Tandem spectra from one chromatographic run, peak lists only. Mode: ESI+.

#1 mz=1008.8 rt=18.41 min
mass/charge	Height
331.2	0.05
425.4	0.05
429.5	0.05
431.4	0.05
443.4	0.09
449.4	0.56
515.3	0.10
531.5	0.07
533.4	0.05
595.5	0.06
603.6	0.10
615.5	0.05
621.5	0.52
639.5	0.86
653.6	0.06
657.6	1.00
671.6	0.06
727.6	0.50
905.7	0.05
923.8	0.79
941.8	0.96
959.7	0.10

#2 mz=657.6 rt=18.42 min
mass/charge	Height
293.3	0.04
425.5	0.14
429.3	0.10
443.4	0.10
449.5	0.04
469.5	0.05
513.5	0.05
531.3	0.05
595.6	0.07
603.6	0.07
613.5	0.06
621.5	0.23
639.5	1.00

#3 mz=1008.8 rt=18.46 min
mass/charge	Height
331.4	0.04
387.3	0.04
389.4	0.05
425.5	0.05
429.4	0.07
431.3	0.05
443.4	0.07
449.4	0.51
513.4	0.04
515.4	0.08
531.4	0.06
595.6	0.06
603.5	0.08
621.6	0.44
639.5	0.90
657.5	1.00
671.8	0.05
727.7	0.55
923.2	0.06
923.8	0.64
941.7	0.89
959.8	0.10

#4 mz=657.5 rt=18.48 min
mass/charge	Height
189.1	0.05
249.0	0.05
301.3	0.04
389.2	0.05
425.5	0.08
427.5	0.08
443.5	0.10
449.5	0.16
469.4	0.07
603.6	0.04
613.6	0.05
621.6	0.13
639.5	1.00

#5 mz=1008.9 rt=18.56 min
mass/charge	Height
331.3	0.06
413.4	0.04
425.4	0.05
429.4	0.06
431.5	0.08
443.4	0.07
449.3	0.50
515.5	0.09
531.4	0.07
533.5	0.04
595.5	0.05
603.5	0.07
621.6	0.41
639.5	0.90
657.5	1.00
671.6	0.05
727.6	0.46
905.7	0.05
923.8	0.73
941.7	0.90
959.9	0.08

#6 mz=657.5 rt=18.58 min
mass/charge	Height
323.2	0.06
361.4	0.04
387.3	0.05
425.5	0.14
429.4	0.07
449.5	0.06
469.4	0.05
595.6	0.05
603.6	0.05
613.6	0.05
621.6	0.14
639.7	1.00

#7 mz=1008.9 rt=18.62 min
mass/charge	Height
405.3	0.04
425.5	0.05
429.4	0.06
443.4	0.09
449.4	0.50
451.3	0.04
513.4	0.04
515.3	0.07
531.4	0.05
577.5	0.04
595.5	0.05
603.5	0.06
621.5	0.40
639.6	0.82
657.5	1.00
671.6	0.08
727.6	0.47
745.7	0.04
923.7	0.70
941.7	0.93
959.7	0.10

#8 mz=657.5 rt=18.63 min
mass/charge	Height
297.2	0.05
425.5	0.07
429.4	0.08
443.5	0.13
449.4	0.05
469.5	0.04
515.4	0.04
529.7	0.08
595.7	0.08
603.5	0.04
613.6	0.05
621.6	0.21
639.7	1.00

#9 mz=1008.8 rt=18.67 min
mass/charge	Height
405.3	0.05
413.4	0.04
429.4	0.05
431.4	0.06
443.4	0.07
449.4	0.50
497.3	0.04
513.4	0.04
515.5	0.07
531.4	0.07
595.6	0.06
603.6	0.06
621.6	0.41
639.5	0.81
653.6	0.04
657.5	1.00
671.7	0.04
727.7	0.47
923.7	0.64
941.7	0.86
959.8	0.10

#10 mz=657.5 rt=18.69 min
mass/charge	Height
425.5	0.04
429.4	0.07
443.4	0.07
449.5	0.10
469.4	0.06
495.4	0.05
595.6	0.05
603.7	0.05
621.6	0.11
639.6	1.00

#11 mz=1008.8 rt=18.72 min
mass/charge	Height
331.3	0.05
425.4	0.05
429.4	0.06
431.4	0.07
443.4	0.07
449.4	0.45
515.4	0.08
531.4	0.07
603.6	0.07
621.6	0.39
639.6	0.83
657.5	0.82
671.6	0.05
727.6	0.44
905.9	0.05
923.7	0.64
941.7	1.00
959.7	0.08

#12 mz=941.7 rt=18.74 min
mass/charge	Height
425.3	0.08
449.7	0.04
603.7	0.04
621.5	0.11
639.6	0.16
727.7	0.58
923.9	1.00

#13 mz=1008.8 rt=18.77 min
mass/charge	Height
331.3	0.05
425.4	0.04
429.4	0.05
431.3	0.08
443.5	0.09
449.3	0.49
497.4	0.05
513.5	0.05
515.5	0.10
531.5	0.06
577.6	0.05
595.6	0.07
603.5	0.09
621.5	0.46
639.5	0.95
653.5	0.04
657.5	1.00
671.6	0.08
727.6	0.55
745.7	0.06
923.7	0.78
941.1	0.04
941.8	0.91
959.7	0.11

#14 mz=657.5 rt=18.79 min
mass/charge	Height
283.2	0.05
291.2	0.05
319.3	0.05
409.5	0.04
425.5	0.05
429.5	0.05
443.5	0.16
449.3	0.08
451.3	0.05
595.5	0.05
621.6	0.15
639.6	1.00

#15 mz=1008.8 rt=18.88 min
mass/charge	Height
331.4	0.08
389.4	0.05
405.5	0.04
413.4	0.04
425.5	0.05
429.5	0.06
431.5	0.07
443.4	0.07
449.4	0.49
513.4	0.06
515.4	0.09
531.4	0.05
533.4	0.04
577.6	0.05
595.6	0.06
603.5	0.09
615.4	0.04
621.6	0.40
639.6	0.86
657.6	1.00
671.5	0.09
727.6	0.55
745.6	0.05
905.7	0.05
923.8	0.71
941.7	0.96
959.7	0.10

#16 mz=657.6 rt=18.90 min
mass/charge	Height
301.3	0.04
425.5	0.08
429.4	0.06
443.4	0.11
449.4	0.11
487.5	0.04
547.5	0.05
603.5	0.05
613.7	0.04
621.7	0.14
639.6	1.00

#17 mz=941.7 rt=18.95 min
mass/charge	Height
331.2	0.05
425.5	0.05
497.4	0.06
621.7	0.10
639.6	0.27
657.7	0.05
727.6	0.36
923.8	1.00

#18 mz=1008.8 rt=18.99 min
mass/charge	Height
331.1	0.04
425.5	0.04
429.5	0.06
431.4	0.05
443.5	0.10
449.3	0.47
451.4	0.04
497.4	0.06
513.3	0.05
515.5	0.08
531.5	0.06
595.6	0.06
603.6	0.07
621.5	0.49
639.6	0.91
653.6	0.05
657.5	1.00
671.6	0.05
727.6	0.50
745.6	0.04
923.7	0.67
941.7	0.96
959.8	0.09

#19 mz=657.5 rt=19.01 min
mass/charge	Height
425.5	0.04
429.4	0.07
443.5	0.07
449.4	0.12
451.3	0.04
469.4	0.06
513.5	0.07
595.6	0.08
603.6	0.05
613.7	0.04
621.6	0.23
639.6	1.00

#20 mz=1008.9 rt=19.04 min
mass/charge	Height
389.4	0.06
425.4	0.07
429.4	0.07
431.4	0.08
443.4	0.07
449.4	0.51
469.4	0.04
497.5	0.04
515.4	0.05
531.5	0.06
595.6	0.08
603.6	0.05
621.6	0.41
639.6	0.88
657.6	1.00
671.6	0.06
727.6	0.51
923.7	0.70
941.6	0.86
959.8	0.08

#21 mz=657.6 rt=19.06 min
mass/charge	Height
223.0	0.05
319.3	0.06
349.3	0.06
425.4	0.06
429.3	0.05
443.3	0.19
449.4	0.07
469.3	0.04
487.6	0.10
513.6	0.04
577.6	0.14
621.4	0.16
639.5	1.00

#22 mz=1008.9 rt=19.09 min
mass/charge	Height
331.2	0.05
413.2	0.05
425.4	0.05
429.5	0.07
431.3	0.06
443.4	0.10
449.4	0.48
497.5	0.05
515.4	0.08
531.4	0.04
603.5	0.06
621.5	0.43
639.5	0.81
657.5	1.00
671.5	0.06
727.7	0.47
745.7	0.04
905.7	0.05
923.8	0.70
941.7	0.91
959.8	0.09

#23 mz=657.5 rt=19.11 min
mass/charge	Height
263.2	0.04
389.3	0.04
425.4	0.08
429.4	0.06
443.6	0.11
449.5	0.07
453.5	0.05
469.4	0.11
487.3	0.05
565.5	0.06
577.6	0.07
603.7	0.06
613.6	0.08
621.6	0.32
639.6	1.00

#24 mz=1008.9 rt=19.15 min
mass/charge	Height
331.3	0.05
405.2	0.05
425.5	0.07
431.4	0.06
443.4	0.06
449.3	0.49
469.5	0.05
513.4	0.05
515.5	0.10
531.4	0.08
595.5	0.06
603.5	0.06
615.4	0.04
621.6	0.44
639.5	0.86
657.6	1.00
671.6	0.07
727.7	0.50
745.7	0.05
905.8	0.06
923.8	0.75
941.7	0.97
959.7	0.09

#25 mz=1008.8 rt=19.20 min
mass/charge	Height
331.4	0.04
413.4	0.04
425.5	0.05
429.4	0.06
431.3	0.05
443.5	0.06
449.4	0.41
515.4	0.08
531.5	0.08
595.6	0.06
603.6	0.06
621.6	0.42
639.6	0.77
657.5	1.00
671.6	0.06
727.6	0.39
923.7	0.65
941.7	0.81
959.8	0.12

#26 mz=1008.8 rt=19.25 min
mass/charge	Height
413.4	0.04
425.5	0.05
429.4	0.08
431.4	0.06
443.3	0.09
449.3	0.43
469.4	0.04
497.4	0.04
513.5	0.04
515.5	0.08
531.4	0.08
595.5	0.05
603.5	0.05
621.7	0.44
639.6	0.89
657.5	1.00
671.5	0.07
727.6	0.52
923.7	0.67
941.7	0.84
959.8	0.09

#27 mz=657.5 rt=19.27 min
mass/charge	Height
263.2	0.05
271.3	0.04
317.1	0.06
331.4	0.08
413.3	0.05
425.4	0.11
429.6	0.11
443.5	0.18
449.3	0.09
451.6	0.05
469.4	0.07
531.3	0.04
561.6	0.04
577.5	0.06
603.6	0.05
613.6	0.10
621.6	0.25
639.6	1.00

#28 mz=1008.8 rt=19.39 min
mass/charge	Height
331.3	0.05
425.5	0.05
429.4	0.07
431.4	0.05
443.4	0.12
449.4	0.47
497.6	0.06
515.5	0.06
531.4	0.07
533.5	0.05
595.6	0.06
603.6	0.09
621.5	0.42
639.6	0.89
657.6	0.99
671.6	0.05
727.7	0.56
905.6	0.04
923.7	0.73
941.7	1.00
959.9	0.14

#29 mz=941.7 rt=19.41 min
mass/charge	Height
425.5	0.05
621.6	0.15
639.6	0.26
657.4	0.11
727.7	0.32
923.8	1.00

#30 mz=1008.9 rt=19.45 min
mass/charge	Height
331.2	0.05
413.4	0.05
425.4	0.05
429.4	0.06
431.4	0.08
443.4	0.06
449.3	0.55
497.5	0.05
515.5	0.11
531.4	0.07
595.7	0.06
603.6	0.09
621.6	0.39
639.5	0.87
657.6	1.00
671.6	0.06
727.6	0.49
905.8	0.05
923.7	0.73
941.7	0.94
959.8	0.12

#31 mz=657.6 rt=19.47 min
mass/charge	Height
201.2	0.04
253.1	0.04
307.2	0.05
329.4	0.04
425.5	0.05
429.4	0.07
443.5	0.14
449.3	0.13
455.6	0.07
469.3	0.09
487.7	0.05
595.6	0.06
603.4	0.08
613.5	0.05
621.6	0.17
639.6	1.00

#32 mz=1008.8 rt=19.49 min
mass/charge	Height
331.3	0.06
405.4	0.04
431.4	0.09
443.4	0.08
449.4	0.47
497.5	0.05
513.4	0.05
515.4	0.07
531.4	0.07
595.7	0.05
603.5	0.06
615.3	0.05
621.6	0.41
639.5	0.90
653.6	0.04
657.6	1.00
671.6	0.06
727.7	0.59
745.7	0.05
923.8	0.66
941.7	0.91
959.8	0.10

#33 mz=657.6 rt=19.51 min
mass/charge	Height
229.2	0.05
319.4	0.08
355.1	0.05
411.5	0.04
425.5	0.10
429.6	0.12
443.6	0.12
449.4	0.11
455.6	0.05
457.3	0.07
487.6	0.05
511.6	0.04
577.7	0.09
595.5	0.08
603.5	0.17
621.6	0.22
639.6	1.00

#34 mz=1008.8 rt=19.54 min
mass/charge	Height
331.3	0.04
429.5	0.06
431.4	0.06
443.5	0.09
449.4	0.52
497.5	0.05
515.5	0.10
531.3	0.07
595.5	0.04
603.5	0.05
621.6	0.44
639.5	0.85
657.5	1.00
671.6	0.09
727.7	0.51
905.9	0.05
923.8	0.61
941.7	0.87
959.8	0.11

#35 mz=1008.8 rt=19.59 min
mass/charge	Height
331.3	0.05
413.3	0.04
425.3	0.05
429.4	0.05
431.5	0.05
443.4	0.10
449.3	0.46
515.4	0.08
531.5	0.09
577.6	0.05
595.6	0.05
603.6	0.06
621.6	0.39
639.5	0.81
657.5	1.00
671.6	0.06
727.6	0.49
905.7	0.05
923.8	0.71
941.8	0.81
959.7	0.09

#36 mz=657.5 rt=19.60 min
mass/charge	Height
389.3	0.06
425.6	0.08
429.4	0.07
433.6	0.06
443.5	0.18
449.5	0.08
451.4	0.07
515.6	0.07
531.5	0.05
595.5	0.05
613.6	0.15
621.6	0.25
639.6	1.00

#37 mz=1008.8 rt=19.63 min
mass/charge	Height
331.3	0.04
389.4	0.04
429.4	0.04
431.4	0.06
443.5	0.07
449.3	0.46
515.4	0.08
531.4	0.08
577.6	0.04
595.6	0.06
603.6	0.05
621.5	0.42
639.5	0.80
653.6	0.06
657.6	1.00
671.6	0.07
727.7	0.45
905.8	0.05
923.8	0.73
941.7	0.91
959.8	0.13

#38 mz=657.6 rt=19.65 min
mass/charge	Height
425.4	0.05
427.6	0.06
429.4	0.06
443.5	0.04
449.5	0.05
469.3	0.06
577.7	0.05
613.7	0.11
621.6	0.23
639.5	1.00

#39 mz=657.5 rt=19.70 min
mass/charge	Height
425.5	0.08
443.5	0.12
449.4	0.07
469.4	0.04
579.6	0.04
613.5	0.05
621.6	0.18
639.6	1.00

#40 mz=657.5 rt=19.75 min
mass/charge	Height
185.1	0.04
217.2	0.05
227.2	0.06
247.2	0.06
269.3	0.05
281.4	0.05
313.1	0.05
389.5	0.04
429.4	0.05
443.5	0.05
445.1	0.06
449.3	0.12
513.7	0.05
531.4	0.05
533.4	0.05
577.6	0.13
595.6	0.04
613.5	0.09
621.7	0.19
639.6	1.00

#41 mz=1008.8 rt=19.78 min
mass/charge	Height
331.2	0.04
389.4	0.04
413.4	0.04
425.5	0.06
429.4	0.06
431.4	0.08
443.3	0.09
449.3	0.51
513.4	0.06
515.5	0.08
531.3	0.07
595.6	0.06
603.6	0.07
615.3	0.04
621.5	0.51
639.6	0.85
657.6	0.98
671.7	0.08
727.6	0.50
745.6	0.05
905.9	0.05
923.7	0.77
941.7	1.00
959.8	0.11

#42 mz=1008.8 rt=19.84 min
mass/charge	Height
331.3	0.06
389.2	0.04
413.4	0.05
425.5	0.05
429.4	0.05
431.4	0.09
443.4	0.06
449.4	0.45
513.4	0.04
515.4	0.09
531.4	0.07
595.6	0.08
603.6	0.04
621.5	0.37
639.5	0.90
657.6	1.00
671.6	0.08
727.7	0.42
905.7	0.04
923.8	0.69
941.2	0.09
941.8	0.76
959.8	0.12

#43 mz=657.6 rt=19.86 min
mass/charge	Height
425.5	0.14
429.5	0.05
435.2	0.06
443.5	0.11
449.5	0.15
451.7	0.05
469.4	0.05
547.6	0.06
561.9	0.06
565.8	0.04
577.7	0.06
621.7	0.14
639.6	1.00

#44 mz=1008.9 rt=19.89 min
mass/charge	Height
331.2	0.04
389.4	0.05
405.4	0.06
425.5	0.05
429.4	0.08
431.4	0.05
443.4	0.07
449.3	0.49
497.5	0.05
513.4	0.06
515.4	0.11
531.5	0.06
595.6	0.05
603.6	0.09
615.5	0.05
621.6	0.46
639.6	0.81
657.6	1.00
671.6	0.06
727.6	0.54
923.8	0.71
941.7	0.91
959.9	0.10

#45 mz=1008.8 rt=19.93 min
mass/charge	Height
331.4	0.04
405.4	0.04
425.4	0.06
429.4	0.06
431.4	0.07
443.4	0.07
449.3	0.51
451.5	0.05
497.5	0.05
513.5	0.05
515.5	0.09
531.3	0.08
595.5	0.05
603.6	0.06
621.6	0.46
639.6	0.99
653.5	0.05
657.5	1.00
671.6	0.06
727.6	0.54
923.8	0.76
941.8	1.00
959.7	0.12

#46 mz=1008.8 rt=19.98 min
mass/charge	Height
331.3	0.06
387.3	0.04
405.4	0.04
425.4	0.06
429.5	0.05
431.5	0.07
443.4	0.07
449.4	0.47
497.5	0.04
515.4	0.07
531.4	0.07
603.6	0.09
621.5	0.47
639.5	0.93
657.5	1.00
671.5	0.07
727.6	0.51
905.8	0.04
923.8	0.65
941.8	0.89
959.8	0.11

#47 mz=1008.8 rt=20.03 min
mass/charge	Height
389.4	0.04
425.5	0.04
429.5	0.07
431.5	0.08
443.4	0.08
449.4	0.49
515.4	0.08
531.4	0.07
595.6	0.04
603.5	0.07
621.6	0.43
639.6	0.88
657.5	1.00
671.6	0.06
727.7	0.44
905.8	0.05
923.8	0.76
941.8	0.85
959.8	0.09

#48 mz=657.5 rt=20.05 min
mass/charge	Height
331.3	0.07
353.3	0.04
429.4	0.12
443.4	0.07
449.4	0.10
451.4	0.04
559.7	0.05
595.7	0.05
613.8	0.07
621.5	0.15
639.6	1.00

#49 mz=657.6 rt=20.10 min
mass/charge	Height
331.3	0.12
389.3	0.08
443.5	0.13
449.4	0.11
513.4	0.04
531.4	0.04
595.6	0.09
613.6	0.06
621.7	0.19
639.6	1.00

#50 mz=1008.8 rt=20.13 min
mass/charge	Height
425.4	0.06
429.4	0.05
431.6	0.06
443.3	0.06
449.4	0.45
451.5	0.04
513.5	0.06
515.4	0.09
531.4	0.06
603.6	0.06
621.6	0.41
639.5	0.81
657.5	1.00
671.6	0.07
727.7	0.49
745.7	0.04
923.8	0.62
941.7	0.83
959.7	0.08

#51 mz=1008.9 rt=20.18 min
mass/charge	Height
331.2	0.06
389.4	0.05
425.5	0.05
429.3	0.06
431.3	0.07
443.3	0.10
449.4	0.50
515.4	0.09
531.5	0.07
595.6	0.05
603.7	0.06
615.4	0.04
621.6	0.43
639.5	0.87
653.6	0.04
657.5	1.00
671.7	0.07
727.7	0.50
923.7	0.62
941.2	0.14
941.8	0.73
959.8	0.14

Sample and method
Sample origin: Celastrus orbiculatus
Mass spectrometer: Thermo LTQ
Dataset: 20200424 Celastrace orbiculatus CBNU
Keywords: Dihydroagarofuran
